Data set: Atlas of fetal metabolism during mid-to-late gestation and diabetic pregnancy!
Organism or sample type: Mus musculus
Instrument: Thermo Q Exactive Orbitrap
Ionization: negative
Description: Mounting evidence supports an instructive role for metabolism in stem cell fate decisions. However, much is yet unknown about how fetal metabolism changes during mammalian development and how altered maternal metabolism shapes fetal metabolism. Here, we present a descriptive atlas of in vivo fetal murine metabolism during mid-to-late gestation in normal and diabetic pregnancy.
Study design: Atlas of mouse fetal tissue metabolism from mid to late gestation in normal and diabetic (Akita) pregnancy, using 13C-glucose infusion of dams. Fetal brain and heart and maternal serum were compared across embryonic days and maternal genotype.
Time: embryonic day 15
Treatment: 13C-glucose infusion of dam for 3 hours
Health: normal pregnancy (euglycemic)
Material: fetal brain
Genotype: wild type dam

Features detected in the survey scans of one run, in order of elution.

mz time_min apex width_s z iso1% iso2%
216.930 18.67 5.3e4 45 - - -
482.734 18.67 5.3e4 28 - - -
504.780 18.67 5.2e4 28 - - -
158.949 18.67 4.4e4 38 - - -
602.674 18.67 3.5e4 21 - - -
269.879 18.67 2.9e4 24 - - -
116.953 18.73 1.5e5 21 - - -
480.736 18.73 1.4e5 31 - - -
161.956 18.73 9.4e4 35 - - -
160.928 18.73 7.0e4 31 - - -
580.692 18.73 7.0e4 31 - - -
202.939 18.73 6.7e4 38 - - -
116.951 18.73 5.8e4 35 - - -
400.788 18.73 3.5e4 35 - - -
618.647 18.73 3.5e4 45 - - -
444.778 18.73 3.1e4 17 - - -
642.692 18.73 3.0e4 42 - - -
582.690 18.73 3.0e4 42 - - -
718.603 18.73 2.7e4 56 - - -
360.835 18.73 2.7e4 28 - - -
536.700 18.73 2.5e4 35 - - -
240.895 18.73 2.2e4 24 - - -
74.972 18.73 2.0e4 31 - - -
116.954 18.79 1.9e5 21 - - -
116.940 18.79 8.1e4 21 - - -
244.931 18.79 7.3e4 35 - - -
160.940 18.79 7.2e4 28 - - -
116.974 18.79 6.6e4 31 - - -
72.970 18.79 4.7e4 24 - - -
376.809 18.79 4.4e4 35 - - -
222.020 18.79 3.1e4 52 - - -
160.975 18.79 3.1e4 42 - - -
72.977 18.79 3.1e4 25 - - -
660.664 18.79 3.1e4 52 - - -
720.666 18.79 2.8e4 45 - - -
150.946 18.79 2.7e4 38 - - -
224.882 18.79 2.4e4 21 - - -
182.980 18.79 2.2e4 110 - - -
620.646 18.79 2.1e4 38 - - -
220.851 18.79 2.0e4 21 - - -
836.530 18.79 2.0e4 35 - - -
139.956 18.79 1.9e4 35 - - -
496.710 18.84 1.8e5 45 - - -
414.765 18.84 1.7e5 35 - - -
238.897 18.84 1.6e5 28 - - -
172.916 18.84 1.2e5 90 - - -
382.843 18.84 1.1e5 28 - - -
161.001 18.84 1.1e5 31 - - -
558.710 18.84 1.1e5 42 1 27 44
134.969 18.84 1.1e5 42 - - -
72.985 18.84 9.7e4 31 - - -
98.947 18.84 9.5e4 21 - - -
222.923 18.84 9.2e4 42 - - -
160.893 18.84 8.9e4 38 - - -
301.827 18.84 8.8e4 25 - - -
160.971 18.84 8.8e4 31 - - -
658.666 18.84 8.6e4 38 - - -
159.005 18.84 8.1e4 42 - - -
72.951 18.84 8.1e4 45 - - -
198.978 18.84 7.7e4 25 - - -
416.762 18.84 7.1e4 31 - - -
285.853 18.84 6.8e4 28 - - -
392.783 18.84 6.7e4 25 - - -
72.962 18.84 6.4e4 17 - - -
160.942 18.84 6.3e4 25 - - -
198.828 18.84 6.0e4 31 - - -
620.710 18.84 5.9e4 52 - - -
154.965 18.84 5.8e4 25 - - -
236.955 18.84 5.8e4 25 - - -
517.717 18.84 5.6e4 10 - - -
203.907 18.84 5.2e4 28 - - -
284.885 18.84 5.0e4 28 - - -
198.875 18.84 4.8e4 28 - - -
154.862 18.84 4.6e4 31 - - -
202.900 18.84 4.5e4 31 - - -
314.850 18.84 4.4e4 72 - - -
522.752 18.84 4.4e4 28 - - -
182.996 18.84 4.2e4 121 - - -
119.000 18.84 4.1e4 31 - - -
236.823 18.84 4.1e4 28 - - -
634.621 18.84 4.0e4 49 - - -
114.979 18.84 3.8e4 31 - - -
154.894 18.84 3.8e4 28 - - -
244.892 18.84 3.6e4 28 - - -
635.653 18.84 3.3e4 24 - - -
698.620 18.84 3.2e4 42 - - -
796.578 18.84 3.2e4 31 - - -
516.718 18.84 3.1e4 35 - - -
138.982 18.84 3.0e4 66 - - -
134.924 18.84 3.0e4 49 - - -
219.881 18.84 2.9e4 17 - - -
678.641 18.84 2.9e4 38 - - -
140.018 18.84 2.7e4 35 - - -
179.928 18.84 2.5e4 28 - - -
500.770 18.84 2.4e4 28 - - -
682.645 18.84 2.2e4 28 - - -
158.969 18.84 2.2e4 14 - - -
818.558 18.84 2.1e4 45 - - -
636.620 18.84 2.0e4 42 - - -
742.647 18.84 1.9e4 42 - - -
287.851 18.84 1.9e4 17 - - -
874.486 18.84 1.6e4 45 - - -
474.728 18.90 2.1e5 31 - - -
536.728 18.90 2.1e5 31 - - -
115.974 18.90 2.1e5 28 - - -
242.894 18.90 2.0e5 28 - - -
116.962 18.90 2.0e5 31 - - -
458.754 18.90 1.9e5 35 - - -
177.930 18.90 1.8e5 28 - - -
141.972 18.90 1.8e5 35 - - -
376.770 18.90 1.8e5 25 - - -
256.869 18.90 1.6e5 28 - - -
116.962 18.90 1.5e5 35 - - -
97.982 18.90 1.5e5 35 - - -
240.856 18.90 1.5e5 25 - - -
360.861 18.90 1.4e5 25 - - -
430.738 18.90 1.3e5 31 - - -
520.754 18.90 1.3e5 35 - - -
400.814 18.90 1.2e5 25 - - -
512.684 18.90 1.1e5 38 - - -
636.684 18.90 1.1e5 45 - - -
232.904 18.90 1.1e5 42 - - -
476.726 18.90 1.0e5 31 - - -
538.726 18.90 9.8e4 31 - - -
422.797 18.90 9.1e4 31 - - -
174.923 18.90 8.8e4 28 - - -
498.708 18.90 8.1e4 42 - - -
116.964 18.90 7.8e4 31 - - -
159.964 18.90 7.1e4 31 - - -
179.909 18.90 6.5e4 24 - - -
460.753 18.90 6.5e4 42 - - -
116.967 18.90 6.4e4 28 - - -
340.812 18.90 6.4e4 25 - - -
266.010 18.90 6.1e4 90 - - -
612.640 18.90 6.0e4 31 - - -
432.736 18.90 5.8e4 28 - - -
514.681 18.90 5.7e4 49 - - -
100.963 18.90 5.5e4 38 - - -
97.963 18.90 5.5e4 28 - - -
696.622 18.90 5.4e4 38 - - -
638.682 18.90 4.9e4 35 1 45 -
598.728 18.90 4.7e4 25 - - -
141.953 18.90 4.7e4 28 - - -
115.015 18.90 4.7e4 28 - - -
182.909 18.90 4.6e4 28 - - -
598.664 18.90 4.3e4 42 - - -
130.974 18.90 4.1e4 35 - - -
401.783 18.90 4.0e4 28 - - -
736.640 18.90 3.9e4 28 - - -
158.910 18.90 3.6e4 21 - - -
712.596 18.90 3.4e4 31 - - -
340.829 18.90 3.4e4 28 - - -
144.953 18.90 3.2e4 35 - - -
440.769 18.90 3.2e4 25 - - -
677.643 18.90 3.1e4 31 - - -
509.731 18.90 3.1e4 31 - - -
616.674 18.90 3.1e4 28 - - -
577.687 18.90 3.0e4 31 - - -
276.894 18.90 2.9e4 35 - - -
138.958 18.90 2.9e4 38 - - -
497.741 18.90 2.8e4 42 - - -
310.837 18.90 2.8e4 14 - - -
200.897 18.90 2.7e4 14 - - -
384.841 18.90 2.6e4 21 - - -
714.593 18.90 2.5e4 42 - - -
158.936 18.90 2.4e4 28 - - -
622.709 18.90 2.4e4 49 - - -
138.990 18.90 2.4e4 21 - - -
240.862 18.90 2.4e4 28 - - -
118.990 18.90 2.3e4 31 - - -
220.922 18.90 2.2e4 28 - - -
118.970 18.90 2.1e4 38 - - -
608.688 18.90 1.9e4 31 - - -
182.946 18.90 1.9e4 76 - - -
516.680 18.90 1.9e4 25 - - -
120.960 18.90 1.9e4 14 - - -
118.922 18.90 1.8e4 38 - - -
652.593 18.90 1.8e4 35 - - -
94.969 18.90 1.8e4 107 - - -
600.726 18.90 1.8e4 35 - - -
118.942 18.90 1.5e4 35 - - -
716.630 18.90 1.5e4 31 - - -
116.926 18.96 2.2e5 24 - - -
116.945 18.96 1.9e5 45 - - -
194.948 18.96 1.1e5 62 - - -
574.684 18.96 9.4e4 42 1 22 50
116.976 18.96 8.8e4 24 - - -
161.004 18.96 8.6e4 31 - - -
498.772 18.96 8.3e4 25 - - -
674.640 18.96 7.8e4 38 - - -
202.917 18.96 7.3e4 52 - - -
160.895 18.96 7.1e4 24 - - -
72.952 18.96 6.7e4 21 - - -
198.935 18.96 6.6e4 28 - - -
150.958 18.96 5.7e4 66 - - -
198.894 18.96 5.5e4 24 - - -
236.900 18.96 5.0e4 31 - - -
238.884 18.96 4.2e4 28 - - -
243.980 18.96 4.1e4 346 - - -
196.925 18.96 3.9e4 28 - - -
280.849 18.96 3.6e4 21 - - -
182.998 18.96 3.5e4 49 - - -
116.969 18.96 3.4e4 25 - - -
72.960 18.96 3.0e4 38 - - -
164.954 18.96 2.9e4 862 - - -
617.673 18.96 2.9e4 21 - - -
636.653 18.96 2.7e4 21 - - -
734.577 18.96 2.6e4 35 - - -
614.638 18.96 2.6e4 49 - - -
160.921 18.96 2.5e4 45 - - -
578.686 18.96 2.3e4 31 - - -
774.596 18.96 2.3e4 21 - - -
566.696 18.96 2.3e4 38 - - -
552.675 18.96 2.0e4 45 - - -
524.706 18.96 1.9e4 38 - - -
194.936 18.96 1.8e4 59 - - -
302.857 18.96 1.8e4 21 - - -
95.974 18.96 1.7e4 38 - - -
72.964 18.96 1.6e4 31 - - -
141.978 18.96 1.6e4 31 - - -
156.938 19.02 8.8e4 52 - - -
596.666 19.02 8.2e4 52 - - -
116.942 19.02 7.5e4 38 - - -
72.961 19.02 7.4e4 42 - - -
198.872 19.02 5.5e4 18 - - -
176.938 19.02 4.6e4 45 - - -
676.638 19.02 4.4e4 42 - - -
354.827 19.02 2.6e4 17 - - -
627.665 19.02 2.5e4 31 - - -
834.533 19.02 2.4e4 45 - - -
220.927 19.02 2.3e4 52 - - -
758.621 19.02 2.3e4 45 - - -
236.173 19.02 2.2e4 28 - - -
772.532 19.02 1.7e4 42 - - -
160.969 19.07 8.0e4 35 - - -
586.673 19.07 2.2e4 38 - - -
628.664 19.07 2.2e4 24 - - -
680.648 19.14 2.7e4 59 - - -
508.731 19.14 2.4e4 35 - - -
585.674 19.14 2.0e4 38 - - -
498.737 19.14 1.9e4 62 - - -
702.628 19.14 1.3e4 38 - - -
182.990 19.19 8.7e4 80 - - -
72.975 19.19 7.0e4 35 - - -
856.514 19.19 1.6e4 24 - - -
496.753 19.37 1.4e4 38 - - -
182.935 19.42 9.3e4 101 - - -
306.076 19.42 1.3e4 164 - - -
183.028 19.48 1.1e5 121 - - -
182.987 19.48 7.5e4 21 - - -
94.969 19.48 2.1e4 59 - - -
125.958 19.48 1.6e4 45 - - -
370.804 19.54 2.1e4 41 - - -
396.795 19.54 1.7e4 38 - - -
584.690 19.54 1.4e4 28 - - -
534.710 19.54 1.2e4 28 - - -
160.943 19.60 1.8e4 21 - - -
492.741 19.60 1.3e4 17 - - -
184.951 19.65 2.4e4 108 - - -
470.760 19.65 1.8e4 38 - - -
116.945 19.71 3.8e4 24 - - -
95.004 19.71 2.3e4 55 - - -
294.851 19.71 2.0e4 41 - - -
270.848 19.71 1.5e4 27 - - -
161.943 19.71 1.5e4 34 - - -
272.837 19.71 1.4e4 38 - - -
182.938 19.77 6.3e4 80 - - -
254.862 19.77 4.7e4 83 - - -
376.798 19.77 2.4e4 31 - - -
336.808 19.77 1.9e4 20 - - -
380.821 19.77 1.9e4 48 - - -
442.768 19.77 1.5e4 20 - - -
392.773 19.77 1.4e4 31 - - -
120.971 19.82 2.0e5 490 - - -
298.876 19.82 3.2e4 31 - - -
266.892 19.82 1.9e4 41 - - -
466.760 19.82 1.4e4 17 - - -
256.863 19.82 1.3e4 21 - - -
210.925 19.88 5.9e4 38 - - -
360.824 19.88 2.4e4 35 - - -
320.833 19.88 2.3e4 31 - - -
448.788 19.88 2.2e4 21 - - -
386.826 19.88 1.6e4 28 - - -
192.915 19.88 1.4e4 42 - - -
324.855 19.88 1.4e4 45 - - -
308.848 19.88 1.2e4 17 - - -
482.761 19.88 1.2e4 13 - - -
326.850 19.94 7.1e4 31 - - -
216.930 19.94 4.5e4 35 - - -
278.877 19.94 3.4e4 28 - - -
222.910 19.94 2.3e4 28 - - -
474.775 19.94 1.4e4 24 - - -
426.807 19.94 1.3e4 21 - - -
338.844 19.94 1.3e4 21 - - -
270.892 19.99 6.2e4 35 - - -
344.851 19.99 2.7e4 56 - - -
366.843 19.99 2.5e4 28 - - -
250.918 19.99 2.0e4 42 - - -
292.874 19.99 1.6e4 35 - - -
408.806 19.99 1.5e4 24 - - -
432.814 19.99 1.2e4 32 - - -
244.905 20.06 1.2e5 46 - - -
184.988 20.06 2.7e4 49 - - -
282.902 20.06 2.3e4 35 - - -
206.910 20.06 2.1e4 45 - - -
174.917 20.06 1.7e4 49 - - -
327.984 20.06 1.5e4 49 - - -
352.840 20.06 1.5e4 49 - - -
240.889 20.06 1.2e4 56 - - -
238.888 20.12 5.1e4 49 - - -
310.877 20.12 4.8e4 67 - - -
370.851 20.12 3.2e4 53 - - -
330.859 20.12 2.6e4 46 - - -
392.834 20.12 2.1e4 53 - - -
350.869 20.12 1.7e4 67 - - -
304.860 20.12 1.5e4 60 - - -
430.818 20.12 1.3e4 46 - - -
103.997 20.12 1.2e4 202 - - -
322.870 20.12 1.2e4 53 - - -
183.029 20.17 9.1e4 14 - - -
288.895 20.23 3.3e4 174 - - -
78.958 20.35 1.8e4 239 - - -
178.902 20.35 1.4e4 215 - - -
182.898 20.41 8.5e4 18 - - -
94.955 20.41 1.7e4 112 - - -
316.892 20.47 1.4e4 174 - - -
334.894 20.58 1.5e4 173 - - -
376.860 20.65 3.3e4 174 - - -
224.915 20.65 1.6e4 177 - - -
300.916 20.65 1.3e4 157 - - -
182.896 20.76 7.2e4 35 - - -
183.027 20.76 5.8e4 25 - - -
105.934 20.76 2.2e4 32 - - -
123.945 20.76 2.1e4 25 - - -
352.893 20.76 1.2e4 160 - - -
266.929 20.82 2.3e4 164 - - -
158.943 20.82 2.1e4 170 - - -
254.918 20.88 1.7e5 170 - - -
166.956 20.93 7.2e4 184 - - -
200.956 20.93 5.2e4 164 - - -
182.956 20.99 6.7e4 39 - - -
294.911 20.99 4.1e4 164 - - -
336.867 20.99 3.8e4 188 - - -
296.882 20.99 1.6e4 212 - - -
140.977 21.11 9.4e4 188 - - -
182.943 21.11 1.6e4 31 - - -
171.959 21.11 1.2e4 177 - - -
178.974 21.17 2.5e4 164 - - -
320.890 21.17 1.3e4 150 - - -
314.885 21.28 1.0e5 184 - - -
276.901 21.28 2.2e4 167 - - -
234.932 21.28 1.7e4 180 - - -
256.915 21.28 1.3e4 163 - - -
184.895 21.34 2.3e4 56 - - -
354.878 21.40 6.3e4 173 - - -
182.987 21.45 6.2e4 31 - - -
134.984 21.45 6.0e4 168 - - -
185.028 21.45 2.1e4 66 - - -
292.916 21.45 1.8e4 154 - - -
410.834 21.45 1.4e4 171 - - -
95.004 21.45 1.4e4 38 - - -
123.945 21.51 1.8e4 56 - - -
154.971 21.63 3.8e4 161 - - -
251.946 21.63 2.9e4 170 - - -
315.884 21.63 1.7e4 173 - - -
133.017 21.63 1.5e4 212 - - -
182.898 21.69 8.3e4 66 - - -
234.944 21.69 3.4e4 164 - - -
160.963 21.69 2.4e4 164 - - -
118.950 21.69 1.6e4 184 - - -
348.860 21.69 1.4e4 150 - - -
260.923 21.69 1.4e4 150 - - -
312.909 21.75 1.4e4 146 - - -
447.995 21.80 1.3e4 163 - - -
194.951 21.86 1.2e5 164 - - -
252.943 21.86 2.4e4 163 - - -
372.875 21.86 2.1e4 167 - - -
388.853 21.86 1.6e4 178 - - -
300.903 21.86 1.3e4 173 - - -
176.941 21.98 2.3e4 160 - - -
255.918 21.98 1.8e4 177 - - -
94.969 21.98 1.8e4 55 - - -
194.963 21.98 1.6e4 154 - - -
232.936 21.98 1.4e4 170 - - -
394.859 21.98 1.3e4 173 - - -
184.932 22.04 2.6e4 73 - - -
232.949 22.04 2.2e4 154 - - -
254.930 22.04 2.0e4 150 - - -
328.887 22.04 1.4e4 160 - - -
168.960 22.09 3.3e4 164 - - -
276.925 22.09 1.9e4 150 - - -
192.975 22.09 1.4e4 146 - - -
154.958 22.15 6.2e4 184 - - -
212.949 22.15 2.0e4 150 - - -
182.896 22.26 6.1e4 56 - - -
198.948 22.26 1.7e4 174 - - -
288.070 22.26 1.2e4 177 - - -
332.895 22.33 4.6e4 177 1 22 -
329.924 22.33 3.2e4 180 - - -
152.982 22.33 2.4e4 164 - - -
